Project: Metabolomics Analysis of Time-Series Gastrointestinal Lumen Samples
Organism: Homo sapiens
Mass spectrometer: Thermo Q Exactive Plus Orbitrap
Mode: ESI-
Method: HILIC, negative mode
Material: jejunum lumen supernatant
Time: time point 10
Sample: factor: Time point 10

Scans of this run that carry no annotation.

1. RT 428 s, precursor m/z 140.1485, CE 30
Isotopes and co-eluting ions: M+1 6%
strong (>30%): 140.1485
medium (5-30%): 85.3773 86.2502 89.4668 130.3463

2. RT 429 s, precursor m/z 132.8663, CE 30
strong (>30%): 132.8663
weak (<5%): 101.3545 110.7755 119.7813

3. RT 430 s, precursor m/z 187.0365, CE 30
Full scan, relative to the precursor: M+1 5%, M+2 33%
strong (>30%): 50.1516 88.0998 129.2725

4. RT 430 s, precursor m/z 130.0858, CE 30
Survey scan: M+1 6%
strong (>30%): 130.0857
medium (5-30%): 64.2233 71.2727 73.0084 83.5294

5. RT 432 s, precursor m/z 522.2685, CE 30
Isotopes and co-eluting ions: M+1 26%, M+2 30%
strong (>30%): 200.1398 442.2652 486.2912
medium (5-30%): 57.9057 110.8881 234.9579 290.9758

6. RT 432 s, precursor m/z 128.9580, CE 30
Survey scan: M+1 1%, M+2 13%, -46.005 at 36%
strong (>30%): 50.4423 50.8680 56.5023 60.3876 76.2977 87.2225 98.4735 110.7063

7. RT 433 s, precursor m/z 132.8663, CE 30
strong (>30%): 132.8662
weak (<5%): 51.5817 64.0753 66.6842 84.6730 126.0558

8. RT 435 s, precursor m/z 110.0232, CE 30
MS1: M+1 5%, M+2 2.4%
strong (>30%): 110.0232
medium (5-30%): 63.6350 66.0332 98.9329 107.4228

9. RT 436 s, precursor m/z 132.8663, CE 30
strong (>30%): 132.8663
weak (<5%): 66.5538 67.6533 68.5900 95.7463 95.9936

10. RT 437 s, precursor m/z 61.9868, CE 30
strong (>30%): 61.9868

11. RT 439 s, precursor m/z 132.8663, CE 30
strong (>30%): 132.8663
medium (5-30%): 71.0122
weak (<5%): 84.0402 121.9508

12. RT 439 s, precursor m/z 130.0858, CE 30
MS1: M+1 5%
strong (>30%): 130.0856
medium (5-30%): 51.0681 56.9251 107.2448

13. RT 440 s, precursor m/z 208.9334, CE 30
strong (>30%): 53.8390 61.9359 63.2863 67.0463 84.7011 84.7077 104.5898 115.2806 146.0225 187.2605

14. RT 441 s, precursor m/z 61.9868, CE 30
strong (>30%): 61.9868

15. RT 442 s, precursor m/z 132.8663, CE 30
strong (>30%): 132.8662
medium (5-30%): 71.0124
weak (<5%): 68.0829 97.0107

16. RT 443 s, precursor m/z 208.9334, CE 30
strong (>30%): 51.1977 78.9459 90.4090 160.8507 181.5105

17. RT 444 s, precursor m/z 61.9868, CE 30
strong (>30%): 61.9868

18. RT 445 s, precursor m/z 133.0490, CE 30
strong (>30%): 71.0121
medium (5-30%): 54.8504 68.2175 110.8826

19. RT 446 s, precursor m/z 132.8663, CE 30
strong (>30%): 132.8662
medium (5-30%): 71.0126
weak (<5%): 69.0298 87.0066

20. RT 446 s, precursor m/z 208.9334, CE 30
strong (>30%): 50.3945 56.5775 106.0755 161.6709 190.2964 201.5306 201.5500

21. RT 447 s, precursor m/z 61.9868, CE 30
strong (>30%): 61.9868

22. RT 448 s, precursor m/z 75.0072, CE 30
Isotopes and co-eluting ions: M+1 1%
strong (>30%): 75.0072
medium (5-30%): 51.5778 72.9913
weak (<5%): 57.2219

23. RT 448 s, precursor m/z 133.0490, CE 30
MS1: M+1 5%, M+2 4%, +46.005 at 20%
strong (>30%): 71.0123 133.0492
medium (5-30%): 111.0862 115.0026

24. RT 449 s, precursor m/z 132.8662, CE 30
strong (>30%): 132.8663
medium (5-30%): 71.0122
weak (<5%): 87.0075 89.0228

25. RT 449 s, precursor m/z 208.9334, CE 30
strong (>30%): 181.0498 201.7296
medium (5-30%): 58.8253 65.2009 107.7331 111.5847 111.6946 121.2360

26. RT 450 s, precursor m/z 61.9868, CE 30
strong (>30%): 61.9868

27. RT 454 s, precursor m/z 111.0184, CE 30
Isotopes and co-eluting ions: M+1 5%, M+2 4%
strong (>30%): 111.0185
medium (5-30%): 67.0288
weak (<5%): 53.6869 56.8306 59.3298 68.0128 79.3245 89.8410 95.5635 97.4481

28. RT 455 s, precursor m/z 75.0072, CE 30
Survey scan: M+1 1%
strong (>30%): 75.0071
weak (<5%): 55.0976 59.9197 64.4444

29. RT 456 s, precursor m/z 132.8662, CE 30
strong (>30%): 132.8662
medium (5-30%): 71.0124 87.0073 89.0229

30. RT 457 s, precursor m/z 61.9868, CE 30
strong (>30%): 61.9868

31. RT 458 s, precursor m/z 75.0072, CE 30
strong (>30%): 75.0072
medium (5-30%): 59.1946
weak (<5%): 57.1829 59.8912

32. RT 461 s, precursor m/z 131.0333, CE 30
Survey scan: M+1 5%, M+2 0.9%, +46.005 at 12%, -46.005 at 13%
strong (>30%): 85.0281
medium (5-30%): 60.0831 64.9640 85.0028

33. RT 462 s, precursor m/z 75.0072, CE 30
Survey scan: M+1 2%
strong (>30%): 75.0072
medium (5-30%): 72.9918
weak (<5%): 56.0185 56.2792 63.8266 65.3587 66.6524

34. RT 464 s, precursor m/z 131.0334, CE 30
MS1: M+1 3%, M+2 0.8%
strong (>30%): 85.0277
medium (5-30%): 61.9161 131.0336

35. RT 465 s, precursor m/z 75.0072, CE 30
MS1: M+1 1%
strong (>30%): 75.0072
weak (<5%): 57.5787 65.5997 65.6844 72.9919

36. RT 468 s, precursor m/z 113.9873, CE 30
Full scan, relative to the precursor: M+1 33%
strong (>30%): 54.1552 55.9811 60.8629 87.5883

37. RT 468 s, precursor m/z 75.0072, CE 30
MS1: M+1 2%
strong (>30%): 75.0072
weak (<5%): 58.5013 72.1807

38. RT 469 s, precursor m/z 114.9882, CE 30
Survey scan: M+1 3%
strong (>30%): 50.6863 51.1120 56.7264 82.3612 89.7323 93.1016 94.8145 109.5578

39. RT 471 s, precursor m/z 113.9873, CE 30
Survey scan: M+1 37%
strong (>30%): 51.1321 55.6270 90.2261 95.9361

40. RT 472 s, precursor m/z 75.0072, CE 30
strong (>30%): 75.0071
medium (5-30%): 51.3419 72.9912
weak (<5%): 62.3709 63.0734

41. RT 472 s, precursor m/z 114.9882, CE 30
strong (>30%): 65.3008 104.1053

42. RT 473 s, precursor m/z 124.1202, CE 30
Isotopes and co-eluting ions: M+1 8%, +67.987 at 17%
strong (>30%): 124.1205
medium (5-30%): 61.4845 74.2485 81.6724

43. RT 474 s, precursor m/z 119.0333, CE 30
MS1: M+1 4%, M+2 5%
strong (>30%): 59.0121
medium (5-30%): 50.4973 62.2951 71.0121 72.1276 72.6001 100.8662 114.6413 117.3653

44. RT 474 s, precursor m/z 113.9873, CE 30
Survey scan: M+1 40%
strong (>30%): 66.8732 76.2333 99.5105 110.3445

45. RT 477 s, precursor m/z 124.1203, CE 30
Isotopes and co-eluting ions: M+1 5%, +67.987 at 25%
strong (>30%): 124.1203
medium (5-30%): 63.0642 120.8975

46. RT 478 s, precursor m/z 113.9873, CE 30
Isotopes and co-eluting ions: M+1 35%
strong (>30%): 59.1879 105.8005 106.2467

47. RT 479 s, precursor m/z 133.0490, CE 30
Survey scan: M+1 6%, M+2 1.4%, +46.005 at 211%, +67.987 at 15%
strong (>30%): 71.0119 87.0437 133.0489
medium (5-30%): 57.0329 69.9728

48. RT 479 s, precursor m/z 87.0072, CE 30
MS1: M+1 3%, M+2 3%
strong (>30%): 87.0073
medium (5-30%): 72.9915

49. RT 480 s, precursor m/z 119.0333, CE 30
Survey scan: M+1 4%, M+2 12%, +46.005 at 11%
strong (>30%): 59.0123 84.0403

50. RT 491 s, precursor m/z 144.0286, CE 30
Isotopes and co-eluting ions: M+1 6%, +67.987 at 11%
strong (>30%): 68.9303 100.0391 125.0777 144.0289

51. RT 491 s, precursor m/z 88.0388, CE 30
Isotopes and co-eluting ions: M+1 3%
strong (>30%): 88.0388
weak (<5%): 53.4050 60.2698 79.7659
